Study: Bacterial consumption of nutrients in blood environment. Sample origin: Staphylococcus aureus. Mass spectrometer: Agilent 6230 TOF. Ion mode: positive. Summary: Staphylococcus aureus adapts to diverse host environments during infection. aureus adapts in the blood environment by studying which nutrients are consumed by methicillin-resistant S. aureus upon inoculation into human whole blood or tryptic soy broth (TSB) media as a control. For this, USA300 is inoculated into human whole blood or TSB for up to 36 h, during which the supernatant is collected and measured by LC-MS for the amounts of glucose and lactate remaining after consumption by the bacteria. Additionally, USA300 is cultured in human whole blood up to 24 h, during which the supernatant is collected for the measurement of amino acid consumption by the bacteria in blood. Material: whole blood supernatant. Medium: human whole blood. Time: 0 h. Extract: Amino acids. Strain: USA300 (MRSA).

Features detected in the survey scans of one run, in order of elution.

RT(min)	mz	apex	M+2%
1.58	677.341	7.9e3	-
1.60	177.149	4.5e4	-
1.60	302.308	4.4e4	-
1.60	144.118	2.9e4	-
1.60	179.161	2.7e4	-
1.60	150.127	2.7e4	-
1.60	165.145	2.6e4	-
1.60	71.050	2.2e4	-
1.60	53.003	2.1e4	-
1.60	260.147	1.6e4	-
1.60	458.364	1.6e4	-
1.60	457.351	1.5e4	-
1.60	596.377	1.3e4	-
1.60	310.214	9.2e3	-
1.60	206.189	8.9e3	-
1.60	578.376	8.1e3	-
1.60	492.314	7.9e3	-
1.62	496.306	4.4e4	-
1.62	93.091	3.7e4	-
1.62	161.134	3.3e4	-
1.62	70.066	3.1e4	-
1.62	136.113	2.7e4	-
1.62	242.119	2.4e4	-
1.62	91.075	1.6e4	-
1.62	111.069	1.3e4	-
1.62	713.092	1.2e4	-
1.62	369.360	1.1e4	-
1.62	794.611	7.9e3	-
1.63	124.085	4.6e4	-
1.63	179.098	4.1e4	-
1.63	115.088	2.7e4	-
1.63	155.120	2.0e4	-
1.63	218.150	1.6e4	-
1.63	506.475	1.6e4	-
1.63	444.340	1.5e4	-
1.63	540.212	1.3e4	-
1.63	881.277	1.3e4	-
1.63	695.306	1.2e4	-
1.63	827.215	1.1e4	-
1.63	580.297	1.1e4	-
1.63	461.189	1.0e4	-
1.63	58.006	1.0e4	-
1.63	157.130	8.3e3	-
1.63	799.335	8.2e3	-
1.63	360.982	8.2e3	-
1.63	449.238	8.1e3	-
1.63	536.298	8.0e3	-
1.65	399.127	3.9e4	-
1.65	825.217	3.3e4	-
1.65	478.292	3.2e4	-
1.65	87.055	2.5e4	-
1.65	216.196	1.9e4	-
1.65	228.193	1.9e4	-
1.65	355.266	1.5e4	-
1.65	711.095	1.3e4	-
1.65	198.057	1.1e4	-
1.65	667.691	1.1e4	-
1.65	483.332	9.9e3	-
1.65	542.222	9.6e3	-
1.65	694.720	9.2e3	-
1.65	310.981	8.4e3	-
1.65	125.082	8.2e3	-
1.65	319.251	8.2e3	-
1.65	213.098	8.0e3	-
1.67	181.077	4.7e4	-
1.67	231.102	3.8e4	-
1.67	245.085	3.7e4	-
1.67	183.165	2.4e4	-
1.67	644.563	2.0e4	-
1.67	279.171	1.9e4	-
1.67	305.163	1.3e4	-
1.67	142.106	1.2e4	-
1.67	159.155	1.2e4	-
1.67	187.080	1.1e4	-
1.67	770.157	1.0e4	-
1.67	342.258	1.0e4	-
1.67	242.225	8.8e3	-
1.67	272.133	8.8e3	-
1.68	516.248	3.2e4	-
1.68	540.332	1.7e4	-
1.68	215.076	1.5e4	-
1.68	517.245	1.4e4	-
1.68	241.096	1.3e4	-
1.68	881.358	1.2e4	-
1.68	610.625	8.6e3	-
1.68	470.371	7.6e3	-
1.70	77.073	3.0e4	-
1.70	532.399	2.3e4	-
1.70	153.042	1.9e4	-
1.70	426.217	1.6e4	-
1.70	289.147	1.5e4	-
1.70	137.109	1.4e4	-
1.70	113.000	1.1e4	-
1.70	629.300	1.1e4	-
1.70	340.210	1.0e4	-
1.70	233.121	8.1e3	-
1.70	363.310	7.7e3	-
1.72	210.066	4.4e4	-
1.72	477.201	3.2e4	-
1.72	468.113	2.0e4	-
1.72	440.241	1.7e4	-
1.72	590.230	9.0e3	-
1.73	466.114	3.2e4	-
1.73	410.052	2.5e4	-
1.73	602.269	2.2e4	-
1.73	377.329	1.8e4	-
1.73	475.168	1.3e4	-
1.73	603.284	1.2e4	-
1.73	421.354	1.2e4	-
1.73	355.124	1.1e4	-
1.73	465.380	1.0e4	-
1.73	336.321	9.2e3	-
1.73	297.062	8.1e3	-
1.75	410.189	1.8e4	-
1.75	218.156	1.5e4	-
1.75	424.359	1.5e4	-
1.75	614.143	1.0e4	-
1.75	354.128	1.0e4	-
1.75	604.234	9.3e3	-
1.75	468.391	8.9e3	-
1.77	445.188	1.2e4	-
1.77	578.383	9.1e3	-
1.78	670.202	7.9e3	-
1.80	399.297	2.2e4	-
1.80	468.172	1.3e4	-
1.80	530.246	1.2e4	-
1.80	483.266	1.1e4	-
1.80	556.439	8.2e3	-
1.82	186.211	4.6e4	-
1.82	57.010	4.3e4	-
1.82	446.193	3.3e4	-
1.82	244.084	3.2e4	-
1.82	431.180	2.9e4	-
1.82	516.237	2.4e4	-
1.82	350.317	2.1e4	-
1.82	458.375	1.8e4	-
1.82	172.177	1.7e4	-
1.82	180.088	1.7e4	-
1.82	349.138	1.7e4	-
1.82	624.327	1.6e4	-
1.82	453.196	1.4e4	-
1.82	211.097	1.3e4	-
1.82	79.039	1.1e4	-
1.82	57.059	9.9e3	-
1.82	524.374	9.3e3	-
1.82	454.224	8.5e3	-
1.82	442.219	8.1e3	-
1.82	466.334	8.1e3	-
1.83	798.332	3.6e4	-
1.83	584.261	3.3e4	-
1.83	428.207	1.7e4	-
1.83	566.566	9.2e3	-
1.83	473.335	8.3e3	-
1.83	540.438	7.9e3	-
1.85	134.106	4.3e4	-
1.85	294.198	3.9e4	-
1.85	394.345	3.8e4	-
1.85	153.055	3.8e4	-
1.85	443.327	2.6e4	-
1.85	229.123	2.4e4	-
1.85	489.205	2.4e4	-
1.85	285.080	2.2e4	-
1.85	214.109	2.1e4	-
1.85	194.105	1.9e4	-
1.85	328.271	1.9e4	-
1.85	556.266	1.6e4	-
1.85	430.225	1.5e4	-
1.85	487.329	1.4e4	-
1.85	380.329	1.3e4	-
1.85	717.315	1.1e4	-
1.85	557.272	1.1e4	-
1.85	429.311	1.1e4	-
1.85	260.144	1.1e4	-
1.85	528.402	1.0e4	-
1.85	468.381	1.0e4	-
1.85	532.260	1.0e4	-
1.85	510.286	9.7e3	-
1.85	457.338	9.4e3	-
1.85	385.338	9.2e3	-
1.85	783.495	8.5e3	-
1.85	108.072	8.2e3	-
1.85	784.363	8.2e3	-
1.87	163.080	3.2e4	-
1.87	438.371	2.8e4	-
1.87	222.034	1.6e4	-
1.87	424.351	1.3e4	-
1.87	385.177	1.1e4	-
1.87	291.132	1.0e4	-
1.87	520.438	1.0e4	-
1.87	533.261	8.4e3	-
1.87	739.292	7.9e3	-
1.88	585.267	4.5e4	-
1.88	707.288	3.6e4	-
1.88	565.566	2.2e4	-
1.88	816.375	1.5e4	-
1.88	570.453	1.5e4	-
1.88	806.353	1.4e4	-
1.88	440.233	1.4e4	-
1.88	560.251	9.8e3	-
1.88	766.530	8.1e3	-
